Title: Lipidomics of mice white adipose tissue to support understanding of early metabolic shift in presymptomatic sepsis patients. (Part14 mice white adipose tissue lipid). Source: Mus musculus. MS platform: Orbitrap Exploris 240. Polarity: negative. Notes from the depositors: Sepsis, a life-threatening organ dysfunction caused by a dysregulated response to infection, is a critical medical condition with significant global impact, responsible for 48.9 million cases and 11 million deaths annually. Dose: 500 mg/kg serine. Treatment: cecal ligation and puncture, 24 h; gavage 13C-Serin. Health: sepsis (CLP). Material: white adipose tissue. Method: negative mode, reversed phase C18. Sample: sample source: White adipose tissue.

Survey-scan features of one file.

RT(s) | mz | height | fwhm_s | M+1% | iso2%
821 | 1151.189 | 6.7e5 | 5 | - | -
821 | 821.631 | 4.8e5 | 4 | 77 | -
821 | 942.205 | 3.1e5 | 4 | - | -
821 | 730.575 | 2.4e5 | 3 | - | -
821 | 943.204 | 4.6e5 | 5 | 69 | -
821 | 657.512 | 4.4e5 | 3 | 46 | -
821 | 729.473 | 2.6e5 | 3 | - | -
822 | 206.973 | 1.2e6 | 16 | - | -
822 | 1154.187 | 7.2e5 | 5 | - | -
822 | 1227.224 | 5.3e5 | 4 | 113 | -
823 | 860.637 | 4.6e5 | 7 | 63 | 31
823 | 870.667 | 4.3e5 | 3 | 50 | -
823 | 1129.261 | 2.0e5 | 7 | 86 | 84
823 | 256.955 | 1.8e5 | 14 | - | -
823 | 493.242 | 1.7e5 | 4 | - | -
823 | 780.591 | 2.6e5 | 5 | - | -
823 | 205.988 | 2.1e5 | 12 | - | -
824 | 844.651 | 7.6e5 | 4 | 45 | 19
824 | 754.575 | 6.4e5 | 5 | 59 | -
824 | 371.066 | 3.1e5 | 5 | - | -
824 | 288.936 | 2.9e5 | 25 | - | -
824 | 1326.104 | 2.1e5 | 5 | 74 | -
824 | 912.638 | 1.8e5 | 3 | - | -
824 | 1387.164 | 1.7e5 | 5 | 88 | -
825 | 764.385 | 6.9e5 | 4 | 41 | 75
825 | 754.357 | 5.7e5 | 4 | 42 | 106
825 | 1009.130 | 5.6e5 | 5 | 100 | 99
825 | 774.414 | 5.3e5 | 3 | 45 | 40
825 | 491.359 | 4.0e5 | 10 | 39 | -
825 | 1251.067 | 3.8e5 | 5 | 113 | 110
825 | 629.491 | 3.8e5 | 3 | - | -
825 | 1100.271 | 3.8e5 | 12 | - | -
825 | 755.489 | 3.7e5 | 4 | - | -
825 | 682.530 | 3.7e5 | 5 | - | -
825 | 751.515 | 3.5e5 | 3 | - | -
825 | 1099.272 | 3.2e5 | 11 | - | -
825 | 421.226 | 2.7e5 | 8 | - | -
825 | 758.352 | 2.1e5 | 5 | - | -
825 | 1025.253 | 1.7e5 | 4 | - | -
825 | 1206.061 | 8.7e5 | 4 | 87 | 65
825 | 1101.185 | 8.4e5 | 13 | 71 | 44
825 | 1205.062 | 7.0e5 | 4 | - | -
825 | 1367.152 | 4.5e5 | 6 | 113 | -
825 | 784.442 | 2.6e5 | 3 | - | -
825 | 239.949 | 2.5e5 | 14 | - | -
825 | 1084.147 | 2.5e5 | 4 | - | -
825 | 1329.194 | 2.1e5 | 14 | - | -
825 | 445.084 | 1.9e5 | 7 | - | -
826 | 1085.218 | 4.8e5 | 3 | 79 | 77
826 | 1164.207 | 4.0e5 | 3 | 56 | -
826 | 1295.109 | 3.7e5 | 6 | 121 | -
826 | 226.966 | 2.6e5 | 12 | - | -
826 | 297.153 | 2.3e5 | 9 | - | -
826 | 1211.059 | 1.6e5 | 3 | - | -
826 | 1415.155 | 1.5e5 | 5 | 74 | -
827 | 1189.229 | 4.3e5 | 5 | 98 | 81
827 | 1339.066 | 3.7e5 | 5 | 81 | 67
827 | 1337.068 | 2.8e5 | 5 | 96 | -
827 | 1323.307 | 2.6e5 | 4 | 131 | -
827 | 316.948 | 2.2e5 | 14 | - | -
827 | 1392.293 | 1.6e5 | 7 | - | -
827 | 210.950 | 1.6e5 | 14 | - | -
827 | 343.994 | 1.6e5 | 15 | - | -
827 | 372.901 | 1.5e5 | 12 | - | -
827 | 1147.094 | 1.2e6 | 9 | - | -
827 | 521.083 | 1.2e6 | 4 | 54 | 30
827 | 941.204 | 1.2e6 | 5 | 84 | 104
827 | 861.183 | 9.1e5 | 4 | 62 | 68
827 | 242.944 | 7.8e5 | 18 | - | -
827 | 968.227 | 7.6e5 | 3 | 93 | 73
827 | 1429.118 | 7.5e5 | 7 | 65 | 66
827 | 1193.099 | 7.1e5 | 3 | 57 | 24
827 | 1031.158 | 6.7e5 | 4 | - | -
827 | 1071.166 | 5.6e5 | 5 | - | -
827 | 1191.097 | 5.5e5 | 3 | 85 | -
827 | 1428.120 | 5.2e5 | 8 | - | -
827 | 1149.092 | 5.1e5 | 10 | 50 | -
827 | 310.931 | 3.8e5 | 92 | - | -
827 | 1055.044 | 3.3e5 | 3 | - | -
827 | 440.888 | 2.8e5 | 16 | - | -
827 | 1051.150 | 2.7e5 | 3 | - | -
827 | 979.229 | 2.7e5 | 4 | - | -
827 | 833.188 | 2.2e5 | 3 | - | -
827 | 996.078 | 1.8e5 | 14 | - | -
827 | 715.572 | 1.7e5 | 4 | - | -
827 | 420.841 | 1.7e5 | 12 | - | -
827 | 977.232 | 1.6e5 | 4 | - | -
827 | 1174.208 | 1.5e5 | 8 | - | -
828 | 1145.095 | 9.1e5 | 10 | 110 | -
828 | 655.507 | 6.8e5 | 3 | 34 | 43
828 | 248.960 | 6.6e5 | 8 | - | -
828 | 878.126 | 5.9e5 | 5 | 89 | 55
828 | 800.429 | 5.9e5 | 5 | 41 | 36
828 | 378.918 | 5.1e5 | 17 | - | -
828 | 708.546 | 3.9e5 | 4 | - | -
828 | 203.082 | 3.4e5 | 6 | - | -
828 | 810.458 | 3.4e5 | 3 | 48 | -
828 | 365.884 | 2.5e5 | 5 | - | -
828 | 834.189 | 2.0e5 | 3 | 61 | -
828 | 576.863 | 1.9e5 | 13 | - | -
828 | 978.232 | 1.9e5 | 4 | - | -
828 | 239.903 | 1.8e5 | 11 | - | -
828 | 719.455 | 1.7e5 | 3 | - | -
828 | 205.840 | 1.7e5 | 12 | - | -
828 | 1123.205 | 1.6e5 | 4 | - | -
829 | 709.543 | 1.2e6 | 5 | 42 | -
829 | 249.978 | 9.3e5 | 16 | - | -
829 | 877.125 | 6.5e5 | 3 | - | -
829 | 1205.280 | 4.5e5 | 3 | 57 | -
829 | 781.505 | 3.5e5 | 5 | - | -
829 | 225.897 | 2.4e5 | 14 | - | -
829 | 514.893 | 2.1e5 | 11 | - | -
829 | 371.901 | 2.1e5 | 13 | - | -
829 | 727.107 | 1.9e5 | 7 | - | -
829 | 294.953 | 1.6e5 | 14 | - | -
829 | 1039.214 | 1.3e6 | 5 | - | -
829 | 790.400 | 8.1e5 | 5 | 47 | 66
829 | 780.372 | 6.6e5 | 7 | 60 | 88
829 | 1427.118 | 4.1e5 | 7 | - | -
829 | 439.888 | 2.2e5 | 14 | - | -
829 | 787.073 | 1.8e5 | 7 | - | -
829 | 777.530 | 1.7e5 | 4 | - | -
829 | 995.077 | 1.7e5 | 15 | - | -
829 | 998.075 | 1.5e5 | 3 | - | -
830 | 1323.106 | 5.4e5 | 3 | 108 | -
830 | 1077.189 | 1.7e5 | 4 | 89 | 88
830 | 849.110 | 1.6e5 | 12 | - | -
830 | 655.563 | 1.5e5 | 6 | - | -
830 | 1076.190 | 1.5e5 | 6 | - | -
831 | 638.573 | 7.8e5 | 4 | 36 | -
831 | 1101.256 | 7.0e5 | 5 | 100 | 96
831 | 772.585 | 6.8e5 | 5 | 54 | -
831 | 567.088 | 5.4e5 | 5 | - | -
831 | 1390.002 | 4.2e5 | 3 | 69 | 59
831 | 569.087 | 2.2e5 | 3 | - | -
831 | 1380.108 | 2.1e5 | 3 | 113 | 74
831 | 1398.032 | 2.0e5 | 5 | 138 | -
831 | 628.544 | 2.0e5 | 3 | 57 | -
831 | 1254.141 | 1.7e5 | 3 | 97 | 86
831 | 1408.057 | 1.5e5 | 3 | 80 | 97
832 | 970.190 | 1.2e6 | 3 | 47 | -
832 | 1093.220 | 1.2e6 | 3 | 75 | 54
832 | 1091.221 | 9.6e5 | 3 | 98 | -
832 | 1173.225 | 5.3e5 | 3 | - | -
832 | 803.105 | 4.7e5 | 4 | 72 | 64
832 | 895.154 | 2.9e5 | 3 | 47 | -
832 | 1380.221 | 1.4e5 | 5 | 112 | -
832 | 859.690 | 9.6e5 | 4 | 59 | 26
832 | 1148.093 | 7.4e5 | 10 | - | -
832 | 461.116 | 7.4e5 | 4 | - | -
832 | 854.672 | 4.6e5 | 4 | 81 | 32
832 | 893.156 | 3.4e5 | 4 | - | -
832 | 221.025 | 2.9e5 | 14 | - | -
832 | 1056.047 | 2.7e5 | 4 | 101 | -
832 | 219.845 | 2.6e5 | 7 | - | -
832 | 622.578 | 2.1e5 | 3 | - | -
832 | 261.892 | 2.0e5 | 10 | - | -
832 | 463.114 | 2.0e5 | 3 | - | -
832 | 493.242 | 1.7e5 | 6 | - | -
833 | 1263.138 | 8.9e5 | 5 | 109 | -
833 | 1268.227 | 8.3e5 | 26 | 64 | 36
833 | 1248.219 | 7.8e5 | 3 | 121 | 93
833 | 1247.218 | 4.8e5 | 4 | - | -
833 | 1279.296 | 2.7e5 | 5 | 79 | -
833 | 1471.344 | 2.2e5 | 3 | 105 | -
833 | 1278.300 | 2.0e5 | 4 | - | -
833 | 927.677 | 1.8e5 | 4 | - | -
833 | 221.843 | 1.7e5 | 5 | - | -
833 | 215.868 | 1.6e5 | 14 | - | -
833 | 1413.159 | 1.5e5 | 3 | - | -
834 | 1265.229 | 7.0e5 | 22 | - | -
834 | 828.656 | 5.7e5 | 4 | 69 | -
834 | 833.674 | 4.3e5 | 4 | 54 | -
834 | 1325.194 | 4.0e5 | 28 | - | -
834 | 735.559 | 3.9e5 | 4 | 43 | -
834 | 806.387 | 2.1e5 | 3 | - | -
834 | 1414.166 | 2.1e5 | 3 | 97 | -
834 | 1475.122 | 2.0e5 | 11 | 90 | -
834 | 816.416 | 1.9e5 | 3 | - | -
834 | 1432.120 | 1.9e5 | 3 | - | -
834 | 818.628 | 1.7e5 | 3 | - | -
834 | 207.837 | 1.6e5 | 13 | - | -
834 | 1312.179 | 2.4e5 | 4 | - | -
835 | 1354.195 | 2.2e5 | 4 | 100 | -
836 | 680.575 | 7.1e5 | 3 | 65 | -
836 | 1333.159 | 3.6e5 | 7 | - | -
836 | 664.588 | 1.3e6 | 3 | 42 | -
836 | 1346.226 | 1.1e6 | 5 | - | -
836 | 789.144 | 1.0e6 | 5 | - | -
836 | 1038.235 | 8.8e5 | 4 | 94 | -
836 | 1011.200 | 6.8e5 | 6 | 89 | 81
836 | 871.690 | 3.9e5 | 5 | - | -
836 | 201.071 | 3.5e5 | 4 | - | -
836 | 894.157 | 3.4e5 | 4 | - | -
836 | 227.495 | 3.2e5 | 4 | - | -
836 | 792.142 | 3.0e5 | 5 | - | -
836 | 878.217 | 2.9e5 | 6 | - | -
836 | 1281.295 | 2.5e5 | 8 | - | -
836 | 877.203 | 2.2e5 | 4 | - | -
837 | 298.047 | 1.1e6 | 3 | - | -
